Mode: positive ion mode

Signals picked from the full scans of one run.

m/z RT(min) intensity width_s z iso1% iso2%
852.239 0.95 4.1e1 2 - - -
1049.311 0.95 3.3e1 4 - - -
1225.348 0.95 3.0e1 4 - - -
204.093 0.95 2.8e1 3 - - -
708.219 0.95 2.4e1 5 - - -
1226.375 0.95 1.8e1 3 - - -
136.066 0.96 4.6e1 3 - - -
690.191 0.96 4.4e1 3 - - -
1227.368 0.96 4.4e1 2 - - -
696.222 0.96 4.2e1 3 2 51 -
1080.271 0.96 3.9e1 4 - - -
1055.324 0.96 3.2e1 4 - - -
1225.889 0.96 3.0e1 3 - - -
514.137 0.96 3.0e1 5 - - -
1578.984 0.96 2.9e1 2 - - -
884.760 0.96 2.1e1 3 - - -
1409.429 0.96 2.1e1 4 - - -
157.014 0.96 2.1e1 6 - - -
711.701 0.96 1.5e1 3 - - -
360.160 0.96 3.8e1 4 - - -
1125.324 0.96 2.4e1 5 - - -
1081.292 0.96 2.0e1 4 - - -
134.048 0.97 4.9e1 6 - - -
448.171 0.97 3.9e1 4 - - -
541.645 0.97 3.3e1 5 2 97 -
174.080 0.97 3.3e1 3 - - -
525.659 0.97 1.8e1 4 - - -
106.052 0.97 1.8e1 7 - - -
219.104 0.98 3.1e1 6 - - -
838.126 0.98 2.8e1 5 1 73 -
775.151 0.98 2.7e1 5 - - -
1201.240 0.98 2.7e1 3 - - -
1543.371 0.98 2.6e1 4 - - -
264.025 0.99 3.6e1 4 - - -
1139.250 0.99 2.1e1 3 - - -
530.064 0.99 2.1e1 6 - - -
836.129 1.00 5.1e1 5 - - -
776.121 1.00 3.9e1 4 - - -
433.022 1.00 2.2e1 6 - - -
494.017 1.00 2.0e1 4 - - -
305.142 1.00 1.1e1 3 - - -
397.039 1.01 4.2e1 6 - - -
306.009 1.01 3.4e1 8 - - -
874.108 1.01 2.2e1 5 - - -
935.101 1.01 9.1e0 4 - - -
874.086 1.02 2.2e1 4 - - -
141.965 1.02 1.3e1 4 - - -
531.072 1.03 2.9e1 9 - - -
448.172 1.03 1.4e1 3 - - -
247.045 1.06 3.5e1 9 - - -
134.049 1.06 1.4e1 7 - - -
231.971 1.07 1.2e1 7 - - -
141.960 1.07 2.5e1 6 - - -
306.001 1.07 2.5e1 4 - - -
264.023 1.07 2.2e1 4 - - -
486.044 1.08 1.8e1 4 - - -
128.953 1.08 1.5e1 3 - - -
205.957 1.09 2.2e1 5 - - -
321.964 1.09 2.1e1 3 - - -
129.020 1.09 1.1e1 3 - - -
440.022 1.09 1.0e1 5 - - -
433.011 1.09 9.1e0 8 - - -
102.056 1.10 1.1e1 4 - - -
497.017 1.10 1.0e1 8 - - -
277.978 1.11 5.1e1 4 - - -
365.104 1.11 4.2e1 4 - - -
322.976 1.11 2.7e1 5 - - -
157.019 1.12 3.2e1 3 - - -
368.007 1.12 2.0e1 6 - - -
138.059 1.12 1.3e1 5 - - -
334.969 1.13 1.8e1 4 - - -
363.002 1.14 3.4e1 4 - - -
365.115 1.14 2.9e1 3 - - -
115.039 1.14 2.2e1 10 - - -
276.121 1.15 3.3e1 5 - - -
361.990 1.15 1.8e1 8 - - -
460.207 1.15 1.8e1 3 - - -
161.092 1.15 1.0e1 5 - - -
325.048 1.16 3.4e1 5 - - -
145.055 1.17 1.1e1 4 - - -
495.006 1.18 2.0e1 4 - - -
113.968 1.18 1.9e1 3 - - -
531.050 1.18 1.0e1 3 - - -
128.955 1.18 2.7e1 16 - - -
143.040 1.18 1.3e1 4 - - -
134.046 1.19 1.0e1 8 - - -
275.999 1.20 4.1e1 3 - - -
115.043 1.20 2.7e1 4 - - -
433.022 1.23 9.1e0 5 - - -
113.965 1.24 2.4e1 8 - - -
322.087 1.24 1.0e1 5 - - -
152.062 1.26 3.4e1 6 - - -
145.934 1.27 9.9e0 4 - - -
158.963 1.28 3.9e1 8 - - -
157.016 1.29 2.2e1 9 - - -
115.039 1.29 2.8e1 5 - - -
356.162 1.29 2.8e1 3 - - -
101.025 1.29 1.5e1 4 - - -
130.090 1.29 1.1e1 4 - - -
261.059 1.30 2.8e1 8 - - -
695.144 1.30 1.8e1 2 - - -
259.968 1.30 1.5e1 11 - - -
350.073 1.31 2.7e1 3 - - -
382.090 1.31 1.9e1 5 - - -
129.020 1.31 1.3e1 7 - - -
124.043 1.32 2.0e1 3 - - -
130.971 1.34 2.2e1 11 - - -
147.080 1.34 1.4e1 3 - - -
141.963 1.34 4.5e1 19 - - -
189.047 1.34 1.8e1 5 - - -
463.995 1.37 1.8e1 3 - - -
130.054 1.37 1.8e1 4 - - -
141.021 1.37 1.7e1 4 - - -
247.047 1.37 1.4e1 5 - - -
117.938 1.38 1.1e1 5 - - -
186.959 1.39 1.1e1 4 - - -
127.040 1.40 1.7e1 5 - - -
322.597 1.40 9.1e0 3 - - -
145.937 1.40 9.0e0 4 - - -
104.054 1.41 3.1e1 4 - - -
128.952 1.42 2.3e1 5 - - -
114.975 1.42 1.3e1 4 - - -
115.038 1.42 1.1e1 5 - - -
127.044 1.44 1.0e1 3 - - -
308.091 1.45 1.5e1 5 - - -
130.969 1.45 2.1e1 8 - - -
320.147 1.46 1.1e1 3 - - -
403.976 1.46 9.1e0 4 - - -
227.021 1.47 4.2e1 3 - - -
463.991 1.47 2.6e1 3 - - -
308.100 1.47 1.4e1 3 - - -
141.022 1.48 4.9e1 5 - - -
222.065 1.48 4.5e1 3 - - -
405.982 1.48 4.3e1 5 - - -
227.018 1.48 3.2e1 5 - - -
228.057 1.48 2.5e1 4 - - -
244.990 1.48 1.4e1 4 - - -
643.164 1.48 1.4e1 7 - - -
243.994 1.48 1.3e1 2 - - -
406.142 1.49 2.1e1 4 - - -
116.075 1.49 1.2e1 3 - - -
111.010 1.50 4.1e1 3 - - -
323.084 1.50 2.3e1 3 - - -
187.110 1.50 1.8e1 5 - - -
442.978 1.50 1.2e1 4 - - -
126.056 1.50 1.2e1 4 - - -
162.082 1.50 1.1e1 4 - - -
157.017 1.51 4.2e1 4 - - -
322.588 1.51 2.4e1 6 - - -
147.030 1.51 2.0e1 3 - - -
335.941 1.51 1.3e1 4 - - -
229.159 1.51 4.8e1 3 - - -
346.125 1.52 3.0e1 3 - - -
261.064 1.52 1.3e1 8 - - -
188.095 1.52 1.2e1 4 - - -
130.973 1.53 2.8e1 5 - - -
202.956 1.54 9.1e0 4 - - -
256.133 1.56 2.5e1 5 - - -
229.153 1.56 1.9e1 3 - - -
158.010 1.56 1.3e1 6 - - -
130.969 1.58 3.3e1 7 - - -
158.967 1.59 4.4e1 6 - - -
169.015 1.59 9.1e0 5 - - -
130.052 1.60 4.1e1 6 - - -
158.007 1.60 1.0e1 3 - - -
514.121 1.60 9.1e0 3 - - -
120.070 1.61 9.1e0 3 - - -
228.971 1.62 4.6e1 4 - - -
186.964 1.62 1.4e1 5 - - -
128.955 1.63 3.3e1 13 - - -
114.970 1.63 1.0e1 4 - - -
147.049 1.64 1.9e1 2 - - -
117.939 1.64 1.5e1 10 - - -
275.997 1.64 1.4e1 7 - - -
385.088 1.64 1.0e1 3 - - -
182.086 1.65 3.1e1 9 - - -
124.051 1.66 2.4e1 7 - - -
129.025 1.67 1.0e1 3 - - -
189.044 1.67 9.1e0 2 - - -
166.064 1.70 3.3e1 8 - - -
111.030 1.70 1.1e1 4 - - -
121.065 1.72 1.9e1 3 - - -
127.038 1.73 9.1e0 5 - - -
148.064 1.74 1.4e1 5 - - -
644.169 1.74 1.2e1 6 - - -
190.073 1.76 1.4e1 4 - - -
288.996 1.78 1.1e1 3 - - -
172.064 1.78 1.0e1 4 - - -
696.086 1.78 9.1e0 5 - - -
322.589 1.80 4.2e1 5 - - -
514.131 1.81 3.5e1 13 - - -
145.937 1.82 1.7e1 4 - - -
158.006 1.84 1.4e1 6 - - -
361.007 1.86 2.3e1 6 - - -
666.081 1.87 4.6e1 5 1 56 -
189.004 1.87 1.0e1 5 - - -
538.132 1.88 5.0e1 4 1 31 -
275.567 1.88 3.6e1 4 2 28 -
409.088 1.88 3.6e1 7 - - -
485.136 1.88 3.1e1 4 - - -
